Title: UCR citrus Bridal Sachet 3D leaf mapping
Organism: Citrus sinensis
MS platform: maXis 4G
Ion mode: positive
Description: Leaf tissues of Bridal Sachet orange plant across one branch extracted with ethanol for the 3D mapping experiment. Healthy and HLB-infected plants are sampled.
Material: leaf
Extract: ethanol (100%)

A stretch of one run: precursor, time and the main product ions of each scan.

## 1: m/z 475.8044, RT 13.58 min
89.0575 (999) | 121.0615 (411) | 133.0849 (617) | 134.0891 (279) | 158.9418 (441) | 177.1000 (309) | 194.0882 (294) | 209.0778 (411) | 221.1405 (911) | 232.1360 (691) | 237.0743 (294) | 311.1276 (294) | 326.2289 (323) | 365.1628 (411) | 391.1996 (338) | 411.2258 (353) | 411.7286 (617) | 415.2739 (573) | 430.2590 (294) | 436.2296 (382) | 451.2245 (588) | 458.2213 (338) | 459.2855 (955) | 460.2747 (705) | 464.8099 (323) | 464.8346 (323) | 467.2884 (294) | 468.2830 (323)

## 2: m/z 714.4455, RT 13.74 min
155.0697 (17) | 199.0945 (25) | 232.0894 (14) | 243.1216 (18) | 271.1504 (20) | 287.1431 (16) | 375.2010 (28) | 463.2485 (17) | 479.2469 (27) | 641.3544 (26) | 693.4537 (15) | 710.4923 (15) | 711.4911 (35) | 714.4447 (999)

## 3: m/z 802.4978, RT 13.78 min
90.0633 (30) | 172.0611 (17) | 199.0935 (48) | 212.0208 (20) | 216.0987 (18) | 229.1136 (17) | 233.1934 (22) | 243.1224 (27) | 244.1229 (20) | 263.0977 (18) | 271.1429 (35) | 277.2137 (37) | 287.1447 (38) | 331.1694 (18) | 350.2011 (26) | 375.2003 (37) | 435.2072 (29) | 464.2609 (27) | 479.2391 (33) | 551.2960 (19) | 567.2951 (23) | 669.4173 (80) | 729.3838 (43) | 730.4328 (42) | 798.5428 (56) | 799.5113 (34) | 799.5537 (48) | 802.4976 (999)

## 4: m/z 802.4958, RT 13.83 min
90.0641 (20) | 172.0687 (16) | 183.0956 (28) | 215.0795 (21) | 218.0748 (22) | 234.1875 (26) | 244.1265 (20) | 269.2471 (17) | 271.1483 (35) | 277.2166 (23) | 287.1516 (24) | 298.9587 (16) | 303.9386 (17) | 331.1754 (25) | 347.1749 (33) | 419.2272 (28) | 463.2535 (20) | 523.2824 (17) | 532.8492 (18) | 551.3084 (48) | 567.2957 (28) | 669.4188 (73) | 670.4311 (27) | 713.4701 (20) | 729.4007 (35) | 798.5503 (75) | 799.5435 (27) | 802.4988 (999)

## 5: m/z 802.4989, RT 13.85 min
87.0428 (21) | 122.0698 (21) | 155.0663 (19) | 171.0617 (22) | 227.1229 (49) | 243.1240 (20) | 244.1307 (20) | 287.1481 (85) | 321.2429 (19) | 375.1938 (26) | 391.2014 (36) | 463.2448 (25) | 479.2477 (23) | 479.2786 (24) | 523.2523 (27) | 524.2706 (31) | 537.3333 (25) | 567.2883 (27) | 568.2975 (30) | 595.3164 (25) | 635.1779 (19) | 669.4189 (78) | 676.3292 (19) | 729.3925 (44) | 730.4117 (32) | 781.5121 (22) | 798.5425 (106) | 802.4982 (999)

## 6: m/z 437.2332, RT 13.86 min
90.9704 (48) | 148.9361 (52) | 162.9994 (56) | 176.0362 (46) | 239.9812 (42) | 304.9610 (35) | 326.1314 (54) | 327.1388 (35) | 327.2949 (38) | 374.1709 (25) | 434.2580 (31) | 434.7438 (33) | 434.7661 (38) | 435.2183 (81) | 435.2736 (71) | 437.2317 (999)

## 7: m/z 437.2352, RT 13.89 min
162.9120 (51) | 174.0468 (41) | 232.8850 (53) | 268.9508 (37) | 433.9179 (43) | 434.2423 (23) | 434.7482 (39) | 435.2205 (127) | 435.2567 (151) | 435.4762 (23) | 437.2332 (999)

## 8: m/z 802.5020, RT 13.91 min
89.0588 (20) | 133.0866 (21) | 171.0605 (24) | 177.1138 (19) | 178.9716 (17) | 183.0962 (18) | 199.0947 (31) | 234.1847 (20) | 243.1213 (29) | 259.1140 (21) | 287.1479 (28) | 331.1710 (41) | 365.0594 (19) | 375.1930 (21) | 375.2138 (27) | 391.1962 (18) | 478.2696 (20) | 523.2627 (17) | 524.0402 (18) | 551.3007 (35) | 669.4100 (54) | 670.4234 (22) | 712.0961 (17) | 729.3975 (51) | 781.5176 (36) | 798.5549 (73) | 799.5352 (26) | 802.4996 (999)

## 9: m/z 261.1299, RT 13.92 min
90.9764 (165) | 219.1087 (68) | 261.1291 (999)

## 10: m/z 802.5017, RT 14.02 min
155.0654 (26) | 175.1417 (25) | 199.0896 (21) | 215.0864 (34) | 232.0933 (17) | 243.1227 (21) | 287.1398 (18) | 312.2946 (23) | 331.1695 (26) | 350.1548 (16) | 419.2248 (32) | 463.2428 (22) | 473.0067 (16) | 551.3039 (25) | 618.9628 (16) | 669.4208 (46) | 689.3757 (24) | 713.4433 (20) | 713.4828 (16) | 714.4474 (20) | 729.4278 (19) | 730.3970 (22) | 781.5115 (16) | 798.5395 (119) | 799.4162 (25) | 799.5378 (48) | 800.5475 (16) | 802.4996 (999)

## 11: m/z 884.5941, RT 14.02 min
89.0583 (160) | 133.0866 (76) | 133.1042 (74) | 163.1106 (63) | 177.1112 (230) | 221.1401 (81) | 233.1869 (250) | 247.2025 (54) | 257.1382 (56) | 271.1492 (76) | 277.2138 (274) | 293.8957 (67) | 294.9331 (77) | 419.2214 (61) | 463.2549 (115) | 502.9038 (52) | 544.8161 (59) | 625.3986 (54) | 669.4298 (49) | 713.4376 (430) | 714.4485 (193) | 715.4499 (106) | 757.4686 (92) | 801.4951 (63) | 867.5471 (94) | 868.5608 (103) | 881.5143 (92) | 884.5911 (999)

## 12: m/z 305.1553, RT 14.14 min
80.9383 (61) | 212.2375 (53) | 303.1444 (173) | 305.1569 (999)

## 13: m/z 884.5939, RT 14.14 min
87.0489 (43) | 89.0601 (66) | 121.0617 (61) | 132.0553 (56) | 133.0838 (190) | 163.0800 (53) | 174.0841 (50) | 177.1097 (73) | 233.1802 (68) | 277.2166 (111) | 283.1893 (50) | 375.1970 (86) | 422.2216 (50) | 503.9037 (61) | 552.3058 (46) | 552.8917 (54) | 581.3636 (43) | 623.3920 (53) | 649.3987 (68) | 659.3181 (43) | 713.4370 (527) | 714.0751 (43) | 714.4490 (188) | 757.4670 (78) | 867.5532 (135) | 868.5616 (76) | 881.5690 (59) | 884.5958 (999)

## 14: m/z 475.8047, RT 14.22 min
94.0558 (514) | 113.1308 (397) | 123.0714 (323) | 133.0872 (367) | 144.0756 (470) | 149.0966 (382) | 162.9972 (323) | 167.0337 (353) | 185.0780 (323) | 191.1277 (441) | 210.1141 (397) | 215.1311 (426) | 223.1190 (338) | 232.1188 (514) | 243.1218 (485) | 260.1578 (353) | 277.2141 (441) | 287.1456 (338) | 411.2258 (999) | 411.7197 (500) | 412.2276 (338) | 443.2892 (485) | 459.2780 (558) | 465.3164 (573) | 467.2881 (823) | 467.7886 (470) | 473.3235 (779) | 475.8016 (661)

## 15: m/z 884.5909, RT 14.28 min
89.0630 (150) | 121.0476 (71) | 121.0620 (89) | 133.0856 (141) | 147.0815 (54) | 165.1021 (66) | 233.1901 (214) | 235.1358 (71) | 245.1204 (58) | 258.1436 (54) | 259.2070 (66) | 260.1170 (64) | 277.2204 (129) | 283.1774 (56) | 311.2969 (110) | 324.1028 (71) | 406.2072 (62) | 567.2866 (79) | 625.3857 (87) | 713.4410 (600) | 714.4520 (251) | 715.4371 (62) | 716.4308 (56) | 757.4639 (60) | 768.9038 (58) | 789.2241 (54) | 867.5585 (93) | 884.5948 (999)

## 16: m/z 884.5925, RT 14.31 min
89.0561 (63) | 121.0637 (68) | 133.0827 (102) | 155.0704 (72) | 163.1237 (58) | 165.0875 (86) | 171.0626 (49) | 231.1728 (82) | 233.1912 (109) | 235.1803 (61) | 252.8992 (58) | 277.2166 (75) | 287.1474 (49) | 295.9066 (51) | 311.2919 (96) | 317.8829 (49) | 515.7674 (54) | 551.2974 (49) | 611.3188 (51) | 713.3829 (53) | 713.4363 (163) | 714.4388 (58) | 714.4810 (81) | 757.4540 (96) | 769.3393 (49) | 867.5911 (68) | 868.5665 (110) | 884.5911 (999)

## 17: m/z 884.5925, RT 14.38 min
89.0599 (183) | 133.0877 (160) | 164.0841 (45) | 177.1107 (158) | 183.0856 (44) | 199.0948 (57) | 233.1886 (305) | 234.8950 (54) | 277.2186 (273) | 311.2910 (71) | 347.1629 (66) | 352.8953 (49) | 412.9759 (52) | 464.2620 (59) | 467.9240 (45) | 484.9301 (44) | 544.3142 (44) | 713.4492 (130) | 714.4359 (94) | 715.5938 (56) | 716.6644 (52) | 757.4891 (117) | 758.5057 (66) | 801.5002 (49) | 845.5266 (45) | 867.5844 (92) | 880.6116 (45) | 884.5958 (999)

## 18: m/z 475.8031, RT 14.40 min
89.0592 (756) | 121.0623 (306) | 142.9391 (261) | 175.0985 (279) | 177.0987 (270) | 177.1231 (216) | 221.1397 (225) | 232.1254 (234) | 233.1892 (333) | 235.0265 (450) | 254.1491 (324) | 259.1144 (333) | 265.1655 (387) | 305.0194 (252) | 326.2019 (306) | 400.7404 (234) | 405.2699 (414) | 408.7455 (279) | 409.7391 (252) | 454.9738 (216) | 458.2397 (270) | 459.2781 (999) | 464.8117 (495) | 467.2983 (342) | 467.7995 (216) | 473.3912 (405) | 474.2707 (207) | 474.2925 (234)

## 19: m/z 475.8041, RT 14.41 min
80.0521 (258) | 80.9454 (258) | 89.0575 (792) | 90.9669 (267) | 133.0866 (939) | 165.0904 (233) | 177.1102 (551) | 178.1071 (301) | 209.0749 (267) | 232.1321 (250) | 243.1468 (353) | 254.1487 (250) | 271.1514 (319) | 304.1949 (250) | 342.7736 (241) | 389.2288 (276) | 404.9818 (293) | 409.2356 (740) | 411.2342 (620) | 459.2797 (508) | 460.3042 (379) | 464.8145 (439) | 465.3124 (319) | 467.2954 (999) | 467.9301 (241) | 473.2511 (250) | 473.3243 (267) | 475.7989 (560)

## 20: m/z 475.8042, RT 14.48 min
89.0600 (627) | 133.0871 (481) | 134.0846 (248) | 165.0821 (197) | 197.1107 (204) | 211.1178 (211) | 219.1224 (248) | 232.1202 (204) | 277.2173 (408) | 289.6820 (211) | 298.1685 (248) | 303.2364 (197) | 323.7366 (262) | 324.2771 (197) | 356.2813 (233) | 358.1913 (211) | 409.2483 (219) | 411.2253 (999) | 412.2286 (241) | 420.2203 (343) | 459.2721 (445) | 464.8164 (423) | 465.3222 (262) | 467.2917 (751) | 467.7882 (576) | 473.2533 (204) | 474.3024 (284) | 475.8066 (700)

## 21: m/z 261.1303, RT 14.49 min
90.9745 (58) | 261.1308 (999)

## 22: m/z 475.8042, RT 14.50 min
89.0512 (896) | 130.0764 (470) | 133.0815 (676) | 135.0888 (382) | 165.0860 (382) | 173.9875 (367) | 177.1112 (999) | 198.9860 (455) | 210.1141 (896) | 236.9808 (411) | 261.1273 (352) | 265.9662 (352) | 276.1519 (455) | 277.2003 (441) | 298.1683 (720) | 311.1340 (397) | 345.7467 (338) | 351.2046 (485) | 363.1736 (441) | 411.2315 (647) | 411.7286 (352) | 459.2522 (382) | 463.2533 (411) | 467.2998 (838) | 472.7619 (661) | 473.3750 (382) | 473.7797 (441) | 473.7935 (500)

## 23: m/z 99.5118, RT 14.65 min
78.9958 (112) | 88.4988 (96) | 97.0088 (999) | 98.0043 (120) | 99.5117 (66)

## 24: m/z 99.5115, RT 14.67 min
88.0015 (133) | 88.5026 (178) | 89.4969 (183) | 97.0101 (572) | 97.5095 (139) | 98.0055 (650) | 99.5125 (999)

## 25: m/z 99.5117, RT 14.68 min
87.0075 (121) | 96.0074 (263) | 97.0096 (999) | 98.0082 (213)

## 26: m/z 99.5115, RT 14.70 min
77.9417 (110) | 78.0942 (53) | 87.0031 (999) | 88.0026 (298) | 88.9634 (110) | 88.9998 (91) | 90.9410 (173) | 96.0064 (264) | 97.0087 (399) | 98.0046 (288)

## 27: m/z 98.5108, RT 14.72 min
77.9985 (112) | 86.0065 (281) | 87.0023 (667) | 90.9483 (204) | 92.9508 (100) | 96.0073 (999) | 97.0101 (216)

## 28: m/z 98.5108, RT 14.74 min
86.0057 (326) | 86.9474 (101) | 87.0026 (999) | 88.0045 (165) | 90.9463 (185) | 91.0098 (157) | 95.0089 (109) | 96.0079 (657) | 97.0073 (270)

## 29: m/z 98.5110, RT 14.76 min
86.0021 (164) | 87.0019 (292) | 88.9504 (70) | 88.9999 (104) | 90.9466 (73) | 96.0081 (999)

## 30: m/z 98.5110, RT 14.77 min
77.9921 (151) | 78.9981 (132) | 87.0021 (999) | 90.0107 (139) | 96.0082 (786) | 97.0072 (147)

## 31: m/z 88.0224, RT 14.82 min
77.9973 (999) | 86.0063 (738)

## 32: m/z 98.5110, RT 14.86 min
86.0065 (47) | 87.0026 (999) | 90.0113 (44) | 90.9446 (89) | 95.0086 (89) | 96.0090 (450)

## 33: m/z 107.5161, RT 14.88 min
86.0065 (999) | 88.9304 (922) | 95.0112 (830) | 96.0082 (738)

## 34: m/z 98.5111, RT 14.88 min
77.9972 (89) | 87.0028 (685) | 90.9460 (51) | 95.0077 (47) | 96.0079 (999)

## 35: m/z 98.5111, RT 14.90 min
77.9994 (218) | 82.9959 (63) | 86.0053 (57) | 87.0036 (999) | 87.0314 (73) | 87.1023 (53) | 90.0085 (53) | 90.9319 (35) | 95.0110 (228) | 96.0080 (968) | 97.0103 (59)

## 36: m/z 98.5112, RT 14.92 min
77.9978 (60) | 86.0060 (201) | 87.0032 (999) | 87.0903 (29) | 88.0051 (71) | 90.9438 (112) | 95.0109 (73) | 96.0070 (799)

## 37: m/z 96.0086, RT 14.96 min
77.9513 (33) | 77.9982 (79) | 86.0063 (151) | 87.0036 (999) | 88.0080 (59) | 90.0019 (24) | 90.9465 (134) | 94.0146 (27) | 96.0082 (459)

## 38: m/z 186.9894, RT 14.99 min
102.9469 (95) | 104.9475 (99) | 105.9317 (102) | 109.0621 (110) | 116.9421 (91) | 117.9599 (161) | 118.9382 (139) | 120.9674 (106) | 128.9331 (88) | 128.9525 (212) | 135.9455 (88) | 136.9515 (190) | 141.9571 (73) | 143.9372 (95) | 145.9356 (183) | 146.9287 (73) | 146.9650 (121) | 148.9615 (157) | 150.9577 (91) | 159.9694 (172) | 162.9049 (84) | 162.9410 (73) | 163.9414 (359) | 164.9810 (73) | 179.9750 (179) | 180.9638 (80) | 181.9518 (999) | 182.9290 (99)

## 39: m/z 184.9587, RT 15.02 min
84.9442 (115) | 90.9461 (386) | 97.9674 (209) | 99.9473 (195) | 106.9428 (129) | 108.9564 (133) | 112.9525 (186) | 113.9622 (999) | 117.9790 (186) | 118.9402 (648) | 119.9789 (115) | 121.9521 (115) | 123.9484 (169) | 125.9613 (231) | 128.9509 (426) | 133.9782 (164) | 135.9299 (111) | 135.9440 (182) | 136.9568 (302) | 138.9619 (124) | 141.9607 (617) | 146.9607 (124) | 148.9732 (342) | 159.9669 (604) | 161.9447 (280) | 163.9422 (595) | 177.9773 (209) | 181.9508 (715)

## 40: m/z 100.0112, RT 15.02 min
77.9955 (52) | 87.0036 (999) | 88.0022 (74) | 88.0263 (52) | 89.0015 (67) | 90.0489 (91) | 90.9475 (126) | 96.0081 (916) | 97.0095 (238) | 98.0034 (72)
